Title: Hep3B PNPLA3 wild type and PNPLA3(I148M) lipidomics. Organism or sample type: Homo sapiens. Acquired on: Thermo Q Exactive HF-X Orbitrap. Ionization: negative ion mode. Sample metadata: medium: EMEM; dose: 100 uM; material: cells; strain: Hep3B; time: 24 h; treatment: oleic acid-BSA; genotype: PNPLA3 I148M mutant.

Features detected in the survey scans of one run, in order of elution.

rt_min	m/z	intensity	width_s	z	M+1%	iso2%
1.69	397.226	1.7e5	7	1	19	-
1.73	339.200	1.9e5	22	-	-	-
1.73	512.299	7.9e4	10	1	31	-
1.74	391.286	1.3e5	7	1	21	-
1.74	441.253	9.7e4	6	1	20	-
1.74	437.291	3.9e4	13	1	29	-
1.76	485.279	4.9e4	6	1	29	-
1.77	293.179	3.3e5	7	1	14	4
1.77	612.331	6.0e4	11	1	35	-
1.77	340.203	4.0e4	25	-	-	-
1.80	524.278	3.2e5	7	1	31	5
1.85	250.145	1.0e5	10	1	18	-
1.87	588.331	1.0e5	15	1	32	-
1.87	450.263	4.8e4	15	1	25	-
1.87	478.294	3.8e4	11	-	-	-
1.88	538.315	2.9e5	11	1	28	-
1.93	552.273	6.7e4	7	1	30	-
1.95	476.278	4.6e4	8	1	27	-
2.03	597.305	6.5e4	6	1	36	-
2.04	564.331	7.7e4	17	1	30	-
2.04	528.273	4.5e4	7	1	32	-
2.09	264.161	1.4e5	17	1	20	-
2.09	526.315	1.2e5	9	1	28	6
2.12	337.205	1.4e5	7	1	18	-
2.15	378.153	4.5e4	17	1	31	-
2.18	597.305	6.8e4	6	1	31	-
2.23	552.331	3.9e4	11	1	29	-
2.31	590.346	4.9e4	12	1	47	-
2.34	381.232	1.0e5	7	-	-	-
2.43	699.381	6.3e4	7	1	27	-
2.45	473.283	2.0e5	7	1	40	-
2.46	425.258	8.2e4	6	-	-	-
2.55	608.318	1.7e5	9	1	31	-
2.55	540.562	3.9e4	8	-	-	-
2.57	676.306	5.8e4	9	-	-	-
2.57	255.233	5.5e4	20	-	-	-
2.58	670.289	4.2e4	6	-	-	-
2.60	210.969	7.4e4	113	-	-	-
2.60	520.265	4.3e4	6	-	-	-
2.62	515.262	1.6e5	9	1	29	-
2.63	321.210	1.1e5	6	-	-	-
2.63	447.275	4.8e4	8	-	-	-
2.63	280.055	4.6e4	55	-	-	-
2.65	275.076	8.5e4	126	-	-	-
2.65	214.387	6.9e4	9	-	-	-
2.65	348.954	4.6e4	24	-	-	-
2.66	271.016	2.3e5	27	-	-	-
2.67	709.365	8.4e4	7	-	-	-
2.67	634.334	8.2e4	10	-	-	-
2.67	441.247	7.6e4	11	-	-	-
2.67	256.955	5.7e4	25	-	-	-
2.67	573.135	5.3e4	8	-	-	-
2.69	641.377	2.4e5	9	1	39	-
2.69	249.964	1.3e5	27	-	-	-
2.69	301.100	4.2e4	14	-	-	-
2.71	232.986	2.0e5	27	-	-	-
2.71	214.383	1.0e5	18	-	-	-
2.71	512.362	7.6e4	10	-	-	-
2.71	344.979	4.3e4	22	-	-	-
2.71	569.409	3.9e4	5	-	-	-
2.72	299.919	2.2e5	19	-	-	-
2.72	281.249	6.0e4	21	-	-	-
2.72	387.103	4.5e4	17	-	-	-
2.72	1006.685	4.3e4	5	-	-	-
2.72	323.122	4.2e4	6	-	-	-
2.72	359.071	4.1e4	20	-	-	-
2.74	553.325	1.1e5	8	-	-	-
2.74	288.293	5.8e4	11	-	-	-
2.74	703.349	5.4e4	12	-	-	-
2.75	492.266	5.7e4	13	-	-	-
2.75	401.082	5.3e4	31	-	-	-
2.75	297.059	5.3e4	36	-	-	-
2.75	621.312	4.9e4	5	-	-	-
2.75	212.964	4.7e4	38	-	-	-
2.77	264.934	4.5e4	12	-	-	-
2.77	227.981	4.0e4	6	-	-	-
2.78	546.281	9.2e4	7	-	-	-
2.78	384.935	8.3e4	28	-	-	-
2.80	413.246	4.0e4	7	-	-	-
2.81	491.262	1.7e5	14	-	-	-
2.81	423.275	7.2e4	13	-	-	-
2.86	228.905	4.8e4	3	-	-	-
2.89	301.217	6.1e4	13	1	20	-
2.94	339.233	5.8e4	12	-	-	-
3.01	524.336	1.6e5	13	-	-	-
3.06	525.339	4.0e4	13	-	-	-
3.07	436.283	1.7e5	7	1	20	-
3.09	599.320	2.2e5	6	1	30	9
3.10	228.905	3.9e4	5	-	-	-
3.15	526.352	1.0e5	13	1	32	-
3.17	438.299	5.3e4	8	1	22	-
3.22	466.294	1.2e5	9	1	32	-
3.22	271.228	1.1e5	8	1	19	-
3.22	462.299	4.6e4	9	1	27	-
3.31	580.362	4.0e4	13	1	47	-
3.44	327.233	1.2e5	11	1	27	-
3.49	297.243	5.9e4	12	1	16	-
3.60	353.143	4.8e4	14	-	-	-
3.72	694.430	8.7e4	31	-	-	-
3.74	384.935	2.4e5	28	-	-	-
3.74	253.217	8.4e4	12	-	-	-
3.74	348.954	5.0e4	27	-	-	-
3.75	303.233	1.9e5	11	1	26	-
3.75	368.961	7.6e4	28	-	-	-
3.78	375.275	6.1e4	5	-	-	-
3.78	443.263	6.0e4	15	-	-	-
3.83	695.434	4.6e4	28	-	-	-
3.92	271.016	2.2e5	44	-	-	-
3.93	698.320	4.7e4	11	-	-	-
3.93	568.603	4.1e4	12	-	-	-
3.93	242.176	4.0e4	14	-	-	-
3.95	720.446	1.4e5	24	-	-	-
3.95	704.337	8.9e4	10	-	-	-
3.95	772.325	5.6e4	11	-	-	-
3.95	1091.725	5.2e4	10	1	77	-
3.95	766.307	4.8e4	7	-	-	-
3.96	636.350	3.0e5	11	1	32	-
3.96	214.384	8.2e4	9	-	-	-
3.96	283.264	8.0e4	9	-	-	-
3.96	250.964	4.7e4	24	-	-	-
3.98	212.979	3.4e5	31	-	-	-
3.98	632.393	1.1e5	15	1	46	-
3.98	214.379	7.0e4	7	-	-	-
3.98	239.092	4.3e4	14	-	-	-
3.98	568.106	4.2e4	12	-	-	-
3.98	430.069	4.1e4	15	-	-	-
3.98	302.830	3.9e4	14	-	-	-
3.99	721.449	7.3e4	19	-	-	-
3.99	407.169	6.3e4	14	-	-	-
3.99	329.248	5.1e4	9	-	-	-
3.99	311.223	3.8e4	29	-	-	-
4.01	293.176	1.3e5	18	1	28	-
4.01	455.282	9.8e4	7	-	-	-
4.01	429.282	9.6e4	7	-	-	-
4.01	279.233	9.1e4	6	-	-	-
4.01	264.934	8.6e4	14	-	-	-
4.01	391.262	8.1e4	13	-	-	-
4.01	473.282	7.2e4	6	-	-	-
4.01	207.088	6.2e4	24	-	-	-
4.01	513.285	6.0e4	14	-	-	-
4.01	344.979	5.5e4	24	-	-	-
4.01	1003.674	5.0e4	4	-	-	-
4.01	221.154	4.2e4	15	-	-	-
4.02	548.297	1.4e5	7	-	-	-
4.02	280.983	5.3e4	20	-	-	-
4.02	616.284	5.1e4	5	-	-	-
4.04	231.985	4.5e4	26	-	-	-
4.04	573.390	4.3e4	7	-	-	-
4.07	299.919	8.9e4	29	-	-	-
4.07	214.379	4.1e4	6	-	-	-
4.10	222.878	4.8e4	70	-	-	-
4.26	828.406	7.1e4	17	1	51	14
4.51	220.877	4.0e4	69	-	-	-
4.74	552.367	5.9e4	17	1	30	-
4.75	464.314	2.3e5	9	1	26	-
4.88	583.381	4.0e4	11	1	34	-
4.91	299.259	6.4e4	8	1	27	-
4.91	466.330	4.1e4	9	1	28	-
4.92	582.378	1.0e5	15	-	-	-
4.92	554.383	6.8e4	17	-	-	-
4.96	494.325	3.8e4	8	1	27	-
5.11	635.417	9.6e4	8	1	38	-
5.11	355.158	8.9e4	13	1	31	-
5.22	400.156	5.9e4	6	-	-	-
5.25	255.233	1.7e5	7	-	-	-
5.28	812.586	1.1e5	19	-	-	-
5.28	269.212	6.8e4	16	-	-	-
5.28	333.095	4.7e4	16	-	-	-
5.28	285.207	4.6e4	15	-	-	-
5.28	298.957	4.3e4	18	-	-	-
5.29	840.621	9.8e4	15	-	-	-
5.29	482.336	7.1e4	14	-	-	-
5.29	344.979	6.0e4	21	-	-	-
5.31	210.884	9.9e4	26	-	-	-
5.31	214.384	7.2e4	9	-	-	-
5.31	534.887	4.5e4	16	-	-	-
5.31	242.994	4.4e4	6	-	-	-
5.32	368.961	1.3e5	20	-	-	-
5.32	207.088	9.9e4	18	-	-	-
5.32	271.228	5.7e4	15	-	-	-
5.32	746.648	4.1e4	11	-	-	-
5.34	212.979	3.4e5	41	-	-	-
5.34	481.332	2.2e5	13	-	-	-
5.34	556.881	5.7e4	14	-	-	-
5.34	203.060	5.5e4	15	-	-	-
5.34	204.970	5.3e4	12	-	-	-
5.34	527.338	4.4e4	8	-	-	-
5.35	811.582	2.4e5	17	-	-	-
5.35	473.282	1.6e5	15	-	-	-
5.35	644.851	5.8e4	11	-	-	-
5.35	311.223	4.9e4	15	-	-	-
5.37	650.868	6.8e4	13	-	-	-
5.37	550.864	6.6e4	14	-	-	-
5.37	637.432	5.7e4	15	-	-	-
5.37	319.116	5.4e4	16	-	-	-
5.37	280.983	4.7e4	26	-	-	-
5.39	310.931	2.1e5	14	-	-	-
5.39	242.943	2.0e5	15	-	-	-
5.39	795.636	1.5e5	17	-	-	-
5.39	508.876	1.2e5	12	-	-	-
5.39	520.910	1.1e5	19	-	-	-
5.39	409.311	9.6e4	15	-	-	-
5.39	372.901	9.0e4	13	-	-	-
5.39	758.588	8.3e4	10	-	-	-
5.39	221.154	7.2e4	14	-	-	-
5.39	766.622	7.1e4	14	-	-	-
5.39	723.626	6.3e4	13	-	-	-
5.39	226.965	6.2e4	14	-	-	-
5.39	566.905	5.7e4	13	-	-	-
5.39	585.486	5.6e4	9	-	-	-
5.39	411.206	5.0e4	9	-	-	-
5.39	536.884	4.8e4	13	-	-	-
5.39	530.867	4.5e4	14	-	-	-
5.39	686.839	4.5e4	16	-	-	-
5.40	452.923	1.7e5	14	-	-	-
5.40	839.619	1.5e5	15	-	-	-
5.40	715.613	1.1e5	8	1	51	38
5.40	294.951	1.0e5	15	-	-	-
5.40	300.975	9.9e4	15	-	-	-
5.40	348.954	9.7e4	15	-	-	-
5.40	576.863	9.2e4	12	-	-	-
5.40	362.942	8.4e4	12	-	-	-
5.40	236.105	7.9e4	13	-	-	-
5.40	288.937	7.1e4	11	-	-	-
5.40	400.909	6.0e4	13	-	-	-
5.40	430.930	5.9e4	9	-	-	-
5.40	699.605	5.8e4	8	-	-	-
5.40	297.162	5.6e4	16	-	-	-
5.40	329.233	5.0e4	16	-	-	-
5.40	468.897	4.7e4	13	-	-	-
5.40	211.097	4.0e4	18	-	-	-
5.40	841.624	3.8e4	15	-	-	-
5.42	316.948	3.8e5	13	-	-	-
5.42	563.504	2.8e5	9	1	30	-
5.42	378.918	2.5e5	13	-	-	-
5.42	743.595	2.5e5	12	1	47	-
5.42	264.934	2.3e5	14	-	-	-
5.42	339.200	2.0e5	22	1	22	-
5.42	514.893	1.9e5	15	-	-	-
5.42	861.592	1.6e5	15	-	-	-
5.42	349.236	1.4e5	10	1	30	-
5.42	214.381	1.3e5	14	-	-	-
5.42	304.914	1.3e5	14	-	-	-
5.42	440.889	1.2e5	12	-	-	-
5.42	662.422	1.2e5	6	1	39	-
5.42	417.223	1.0e5	7	-	-	-
5.42	829.593	9.0e4	15	1	59	-
5.42	385.939	7.5e4	16	-	-	-
5.42	212.881	7.5e4	24	-	-	-
5.42	459.129	7.3e4	8	-	-	-
5.42	498.918	7.0e4	13	-	-	-
5.42	474.286	6.9e4	14	-	-	-
5.42	424.912	6.7e4	6	-	-	-
5.42	297.243	6.4e4	17	-	-	-
5.42	265.148	6.3e4	10	-	-	-
5.42	394.892	5.0e4	15	-	-	-
5.42	283.192	4.9e4	6	-	-	-
5.42	242.176	4.8e4	14	-	-	-
5.42	604.873	4.5e4	10	-	-	-
5.42	298.156	4.0e4	15	-	-	-
5.43	397.169	3.7e5	9	1	28	-
5.43	742.632	3.5e5	13	1	55	-
5.43	293.176	3.1e5	15	1	21	-
5.43	446.906	2.6e5	13	-	-	-
5.43	426.171	1.6e5	13	1	20	-
5.43	357.280	1.5e5	9	-	-	-
5.43	299.919	1.1e5	13	-	-	-
5.43	582.881	1.0e5	15	-	-	-
5.43	598.855	7.5e4	7	-	-	-
5.43	618.851	7.4e4	13	-	-	-
5.43	492.899	7.2e4	7	-	-	-
5.43	482.876	6.3e4	10	-	-	-
5.43	358.283	6.1e4	6	-	-	-
5.43	588.898	5.9e4	15	-	-	-
5.43	517.149	5.9e4	10	-	-	-
5.43	356.924	5.5e4	14	-	-	-
5.43	781.530	5.5e4	14	-	-	-
5.43	407.168	5.1e4	19	-	-	-
5.43	560.887	5.0e4	12	-	-	-
5.43	229.144	4.3e4	17	-	-	-
5.43	982.865	4.3e4	5	-	-	-
5.43	332.922	4.1e4	13	-	-	-
5.43	436.949	4.0e4	6	-	-	-
5.43	280.967	3.9e4	15	-	-	-
5.45	271.016	3.4e5	25	-	-	-
5.45	760.586	1.0e5	9	-	-	-
5.45	466.899	7.6e4	9	-	-	-
5.45	313.238	7.4e4	15	-	-	-
5.45	239.092	6.2e4	17	-	-	-
5.45	779.531	6.0e4	8	-	-	-
5.45	602.875	5.5e4	15	-	-	-
5.45	462.880	4.8e4	13	-	-	-
5.45	761.602	4.8e4	8	-	-	-
5.45	302.832	4.7e4	15	-	-	-
5.45	243.160	3.9e4	15	-	-	-
5.46	816.607	1.3e5	15	-	-	-
5.46	262.075	5.3e4	18	-	-	-
5.87	210.969	5.6e4	91	-	-	-
5.89	533.292	4.9e4	8	1	39	-
5.99	596.394	1.1e5	16	-	-	-
5.99	622.409	7.9e4	18	1	36	-
6.01	534.357	3.0e5	9	1	33	7
6.06	508.341	1.1e5	8	1	33	-
6.16	859.588	1.9e5	16	1	52	22
6.18	811.582	9.2e4	15	-	-	-
6.18	795.636	5.2e4	12	-	-	-
6.18	760.586	4.7e4	24	1	46	-
6.21	742.632	1.4e5	25	1	42	14
6.21	715.613	6.3e4	18	1	50	34
6.22	446.377	1.1e5	12	1	35	-
6.22	839.619	5.9e4	13	-	-	-
6.22	812.586	5.6e4	15	-	-	-
6.44	353.306	3.8e4	7	-	-	-
6.49	744.599	3.9e4	45	-	-	-
6.53	214.382	4.0e4	10	-	-	-
6.59	359.296	3.8e4	7	-	-	-
6.72	492.346	3.7e5	8	1	27	-
6.73	431.316	3.9e4	5	-	-	-
6.76	494.363	5.7e4	12	1	34	-
6.85	582.414	4.2e4	13	1	41	-
6.96	839.487	7.7e4	7	1	56	-
7.05	747.617	1.6e5	70	1	27	-
7.05	901.545	8.3e4	4	-	-	-
7.06	717.612	3.9e4	22	-	-	-
7.08	735.582	2.4e5	71	1	52	44
7.08	742.632	2.0e5	13	1	44	18
7.08	839.619	1.6e5	10	1	65	-
7.08	310.931	9.3e4	16	-	-	-
7.08	409.311	7.7e4	23	-	-	-
7.08	207.088	5.9e4	10	-	-	-
7.08	815.488	4.4e4	5	1	67	-
7.08	214.383	4.3e4	20	-	-	-
7.08	508.876	4.3e4	9	-	-	-
7.08	362.941	4.2e4	9	-	-	-
7.08	758.588	4.1e4	14	1	65	-
7.08	242.994	4.1e4	32	-	-	-
7.08	230.986	3.8e4	8	-	-	-
7.09	725.642	3.5e5	42	1	53	16
7.09	232.986	2.1e5	15	-	-	-
7.09	520.910	1.3e5	12	-	-	-
7.09	446.906	8.4e4	12	-	-	-
7.09	264.934	8.0e4	11	-	-	-
7.09	743.595	7.2e4	50	-	-	-
7.09	452.923	6.4e4	13	-	-	-
7.09	760.586	6.2e4	19	-	-	-
7.09	481.332	6.0e4	8	-	-	-
7.09	588.898	5.4e4	5	-	-	-
7.09	399.184	5.3e4	7	-	-	-
7.09	773.642	4.8e4	31	-	-	-
7.09	280.983	4.5e4	29	-	-	-
7.09	425.200	4.3e4	7	-	-	-
7.09	829.593	3.8e4	8	-	-	-
7.11	309.280	2.5e5	5	1	26	-
7.11	811.582	1.8e5	12	1	48	-
7.11	841.628	1.3e5	9	1	57	20
7.11	316.948	1.3e5	11	-	-	-
7.11	368.961	1.2e5	12	-	-	-
7.11	283.264	1.2e5	7	1	23	-
7.11	378.918	1.0e5	13	-	-	-
7.11	715.613	9.2e4	12	1	48	-
7.11	514.893	9.0e4	11	-	-	-
7.11	473.282	6.9e4	6	-	-	-
7.11	294.950	6.4e4	20	-	-	-
7.11	300.975	6.0e4	9	-	-	-
7.11	304.914	5.8e4	10	-	-	-
7.11	383.189	5.5e4	12	-	-	-
7.11	582.881	5.2e4	25	-	-	-
7.11	409.205	4.8e4	9	-	-	-
7.11	830.594	4.4e4	12	-	-	-
7.12	789.529	6.1e4	5	1	55	-
7.14	348.954	5.5e4	36	-	-	-
7.24	593.406	1.1e5	8	1	37	-
7.32	661.440	5.6e4	5	1	48	-
7.33	691.504	6.5e4	14	1	45	-
7.35	773.642	4.2e4	16	-	-	-
7.37	803.197	4.5e4	5	1	81	-
7.44	933.491	7.0e4	6	1	64	-
7.44	841.628	6.7e4	28	-	-	-
7.44	214.381	5.0e4	21	-	-	-
7.47	766.524	3.9e4	11	-	-	-
7.50	650.441	1.2e5	14	-	-	-
7.56	717.519	2.1e5	13	1	45	11
7.56	651.444	5.6e4	13	1	30	-
7.63	818.555	4.4e4	16	1	52	-
7.66	804.577	7.1e4	9	1	52	-
7.67	791.488	3.1e5	13	1	70	-
7.70	841.503	3.0e5	6	1	47	-
7.70	536.372	2.4e5	7	1	31	13
7.72	792.540	4.7e4	15	-	-	-
7.80	750.484	4.0e4	6	1	34	-
7.81	867.519	1.8e5	8	1	55	21
7.90	843.518	7.7e4	7	-	-	-
8.08	782.534	4.5e4	8	1	44	-
8.11	743.487	6.5e4	10	1	45	-
8.13	705.519	1.4e5	12	1	44	11
8.13	901.546	5.8e4	6	1	51	-
8.16	1243.717	4.3e4	7	1	72	-
8.17	879.504	5.2e4	6	1	64	-
8.19	829.488	1.0e5	6	1	52	-
8.20	805.501	8.1e4	9	-	-	-
